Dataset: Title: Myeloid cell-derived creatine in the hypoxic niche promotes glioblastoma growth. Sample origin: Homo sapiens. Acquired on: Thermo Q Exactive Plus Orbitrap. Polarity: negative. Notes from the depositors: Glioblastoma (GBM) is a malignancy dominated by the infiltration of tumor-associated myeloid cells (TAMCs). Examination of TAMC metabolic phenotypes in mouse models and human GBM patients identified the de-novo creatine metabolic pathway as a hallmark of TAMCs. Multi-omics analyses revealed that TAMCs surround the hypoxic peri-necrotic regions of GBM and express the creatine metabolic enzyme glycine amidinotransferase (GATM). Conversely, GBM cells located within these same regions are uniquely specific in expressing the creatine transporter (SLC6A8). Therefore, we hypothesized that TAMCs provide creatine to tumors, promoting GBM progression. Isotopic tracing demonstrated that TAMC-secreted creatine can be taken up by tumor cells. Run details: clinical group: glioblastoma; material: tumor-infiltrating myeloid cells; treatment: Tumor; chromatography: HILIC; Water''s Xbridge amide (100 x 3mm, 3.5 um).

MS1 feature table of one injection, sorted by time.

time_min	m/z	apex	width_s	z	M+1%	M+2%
6.34	336.971	5.3e4	28	-	-	-
6.34	140.839	2.0e4	16	-	-	-
6.37	117.075	8.8e4	160	-	-	-
6.37	218.006	8.8e4	30	-	-	-
6.37	89.023	6.3e4	49	-	-	-
6.37	174.993	4.3e4	20	-	-	-
6.37	111.947	3.4e4	26	-	-	-
6.37	257.115	2.0e4	16	-	-	-
6.40	164.072	1.4e5	93	-	-	-
6.40	302.066	7.4e4	8	-	-	-
6.40	141.012	7.1e4	24	-	-	-
6.40	203.030	6.0e4	30	-	-	-
6.40	156.984	5.7e4	34	-	-	-
6.40	120.035	5.3e4	55	-	-	-
6.40	119.042	5.2e4	61	-	-	-
6.40	119.049	5.2e4	38	-	-	-
6.40	146.082	5.2e4	46	-	-	-
6.40	126.056	4.5e4	100	-	-	-
6.40	119.020	4.1e4	55	-	-	-
6.40	123.902	3.4e4	24	-	-	-
6.40	191.108	3.3e4	16	-	-	-
6.40	196.994	3.0e4	28	-	-	-
6.40	145.087	2.6e4	14	-	-	-
6.40	141.924	2.3e4	16	-	-	-
6.44	119.031	2.3e5	63	-	-	-
6.44	135.031	1.3e5	10	-	-	-
6.44	102.056	1.1e5	138	-	-	-
6.44	91.051	6.5e4	86	-	-	-
6.44	99.006	6.4e4	26	-	-	-
6.44	119.081	4.5e4	30	-	-	-
6.44	171.139	4.0e4	24	-	-	-
6.44	381.007	3.0e4	22	-	-	-
6.44	121.042	2.9e4	22	-	-	-
6.44	101.819	2.2e4	14	-	-	-
6.47	299.003	1.4e5	32	-	-	-
6.47	180.088	9.9e4	57	-	-	-
6.47	187.010	3.5e4	63	-	-	-
6.47	119.044	2.7e4	32	-	-	-
6.47	141.062	2.6e4	30	-	-	-
6.47	120.057	2.1e4	10	-	-	-
6.50	137.036	1.8e5	18	-	-	-
6.50	232.979	5.8e4	51	-	-	-
6.50	140.972	3.4e4	43	-	-	-
6.50	99.020	2.8e4	24	-	-	-
6.50	145.070	2.5e4	20	-	-	-
6.50	223.082	1.9e4	22	-	-	-
6.54	202.026	2.4e5	77	-	-	-
6.54	117.056	1.2e5	22	-	-	-
6.54	132.868	1.0e5	57	-	-	-
6.54	148.044	8.7e4	61	-	-	-
6.54	141.023	7.6e4	49	-	-	-
6.54	185.082	4.1e4	36	-	-	-
6.54	151.040	3.0e4	36	-	-	-
6.54	113.027	2.9e4	73	-	-	-
6.54	196.984	2.1e4	20	-	-	-
6.57	134.865	6.2e4	8	-	-	-
6.57	118.988	3.8e4	98	-	-	-
6.60	135.895	1.5e5	12	-	-	-
6.60	156.912	1.5e5	14	-	-	-
6.60	132.900	7.8e4	6	-	-	-
6.60	170.833	6.2e4	10	-	-	-
6.60	198.976	4.6e4	36	-	-	-
6.60	112.023	3.7e4	46	-	-	-
6.60	136.040	3.0e4	10	-	-	-
6.64	182.835	1.2e5	10	-	-	-
6.64	168.858	1.1e5	6	-	-	-
6.64	166.861	9.0e4	10	-	-	-
6.64	186.829	3.7e4	14	-	-	-
6.64	130.996	3.6e4	22	-	-	-
6.64	120.041	2.4e4	22	-	-	-
6.67	210.932	2.6e5	14	-	-	-
6.67	192.959	1.8e5	22	-	-	-
6.67	184.832	9.3e4	10	-	-	-
6.67	209.934	8.8e4	10	-	-	-
6.67	312.909	5.5e4	16	-	-	-
6.67	152.884	4.3e4	20	-	-	-
6.67	276.978	2.8e4	8	-	-	-
6.67	114.894	2.7e4	18	-	-	-
6.67	222.968	2.4e4	20	-	-	-
6.70	330.919	1.3e5	12	1	28	42
6.70	329.923	4.2e4	18	-	-	-
6.70	150.887	3.5e4	22	-	-	-
6.70	106.041	2.3e4	20	-	-	-
6.70	251.945	2.0e4	14	-	-	-
6.73	112.896	2.1e5	44	-	-	-
6.73	148.864	1.0e5	24	-	-	-
6.73	156.931	7.7e4	18	-	-	-
6.73	159.103	2.3e4	12	-	-	-
6.77	144.879	5.7e4	36	-	-	-
6.77	92.927	2.7e4	12	-	-	-
6.77	211.931	2.3e4	12	-	-	-
6.77	77.015	1.9e4	18	-	-	-
6.80	254.939	3.4e4	20	-	-	-
6.83	161.905	2.0e4	20	-	-	-
6.87	198.954	6.8e4	36	-	-	-
6.87	214.909	2.4e4	16	-	-	-
6.90	676.339	6.9e4	14	-	-	-
6.90	587.995	3.0e4	14	-	-	-
6.93	658.669	7.0e4	14	-	-	-
6.93	94.966	3.2e4	28	-	-	-
6.97	106.923	1.8e5	26	-	-	-
6.97	838.014	1.4e5	12	1	47	51
6.97	445.988	1.2e5	16	-	-	-
6.97	837.015	9.3e4	14	-	-	-
6.97	479.992	8.9e4	14	-	-	-
6.97	515.327	8.6e4	16	-	-	-
6.97	550.662	7.7e4	14	-	-	-
6.97	639.671	5.4e4	12	-	-	-
6.97	461.659	5.3e4	16	-	-	-
6.97	658.004	5.0e4	14	-	-	-
6.97	94.994	4.6e4	16	-	-	-
6.97	96.989	3.4e4	20	-	-	-
7.00	498.325	2.0e5	16	-	-	-
7.00	498.991	1.8e5	20	-	-	-
7.00	695.337	1.7e5	20	-	-	-
7.00	127.943	1.4e5	20	-	-	-
7.00	426.989	1.2e5	18	-	-	-
7.00	836.018	8.4e4	16	-	-	-
7.00	513.996	8.1e4	20	-	-	-
7.00	463.656	7.5e4	16	-	-	-
7.00	391.978	7.5e4	34	-	-	-
7.00	587.331	6.4e4	18	-	-	-
7.00	729.341	5.2e4	16	-	-	-
7.00	392.985	4.9e4	10	-	-	-
7.00	112.999	4.3e4	159	-	-	-
7.00	541.496	3.6e4	18	-	-	-
7.00	319.241	3.6e4	10	-	-	-
7.00	178.028	2.9e4	20	-	-	-
7.03	694.005	1.7e5	12	-	-	-
7.03	696.668	1.6e5	10	-	-	-
7.03	353.988	1.6e5	18	-	-	-
7.03	427.654	1.4e5	18	-	-	-
7.03	91.967	1.3e5	22	-	-	-
7.03	444.656	1.2e5	8	-	-	-
7.03	693.340	1.2e5	16	-	-	-
7.03	131.045	1.0e5	14	-	-	-
7.03	730.008	8.7e4	12	-	-	-
7.03	300.984	8.6e4	8	-	-	-
7.03	304.978	8.5e4	10	-	-	-
7.03	409.321	8.4e4	18	-	-	-
7.03	570.994	8.3e4	14	-	-	-
7.03	661.330	8.2e4	10	-	-	-
7.03	519.987	8.0e4	12	-	-	-
7.03	675.674	7.5e4	12	-	-	-
7.03	542.494	7.2e4	8	-	-	-
7.03	784.344	7.0e4	8	-	-	-
7.03	606.330	6.9e4	8	-	-	-
7.03	660.666	6.7e4	10	-	-	-
7.03	588.663	6.6e4	12	-	-	-
7.03	767.342	6.2e4	12	-	-	-
7.03	785.010	6.2e4	12	-	-	-
7.03	659.334	6.0e4	8	-	-	-
7.03	838.679	5.8e4	18	3	115	-
7.03	254.080	5.3e4	14	-	-	-
7.03	405.993	5.1e4	18	-	-	-
7.03	657.337	4.3e4	10	-	-	-
7.03	801.345	4.0e4	20	-	-	-
7.03	623.334	3.9e4	14	-	-	-
7.03	276.932	3.7e4	24	-	-	-
7.03	622.002	3.6e4	12	-	-	-
7.03	607.661	3.2e4	16	-	-	-
7.03	150.980	2.7e4	10	-	-	-
7.03	326.488	2.7e4	18	-	-	-
7.07	382.486	2.8e5	18	-	-	-
7.07	515.993	2.7e5	14	-	-	-
7.07	411.984	2.7e5	12	1	24	-
7.07	250.976	2.7e5	14	-	-	-
7.07	499.656	2.7e5	14	-	-	-
7.07	327.486	2.6e5	14	-	-	-
7.07	381.488	2.5e5	12	-	-	-
7.07	461.991	2.5e5	16	3	46	-
7.07	436.488	2.5e5	8	-	-	-
7.07	437.487	2.5e5	12	-	-	-
7.07	463.988	2.4e5	20	-	-	-
7.07	410.985	2.3e5	16	-	-	-
7.07	694.672	2.3e5	10	-	-	-
7.07	358.980	2.3e5	12	-	-	-
7.07	384.484	2.2e5	12	-	-	-
7.07	435.490	2.2e5	12	-	-	-
7.07	497.659	2.2e5	8	-	-	-
7.07	246.982	2.1e5	18	-	-	-
7.07	488.493	2.0e5	12	-	-	-
7.07	434.491	1.9e5	12	-	-	-
7.07	299.986	1.8e5	20	-	-	-
7.07	108.920	1.8e5	22	-	-	-
7.07	500.322	1.8e5	12	-	-	-
7.07	305.977	1.7e5	10	-	-	-
7.07	445.322	1.7e5	14	-	-	-
7.07	302.981	1.7e5	16	-	-	-
7.07	438.485	1.7e5	10	-	-	-
7.07	516.658	1.7e5	16	3	93	-
7.07	408.655	1.6e5	6	-	-	-
7.07	696.002	1.6e5	12	-	-	-
7.07	380.489	1.4e5	12	-	-	-
7.07	428.986	1.3e5	12	-	-	-
7.07	487.494	1.3e5	14	-	-	-
7.07	551.328	1.2e5	10	-	-	-
7.07	480.657	1.2e5	8	-	-	-
7.07	410.652	1.2e5	8	-	-	-
7.07	514.994	1.1e5	8	-	-	-
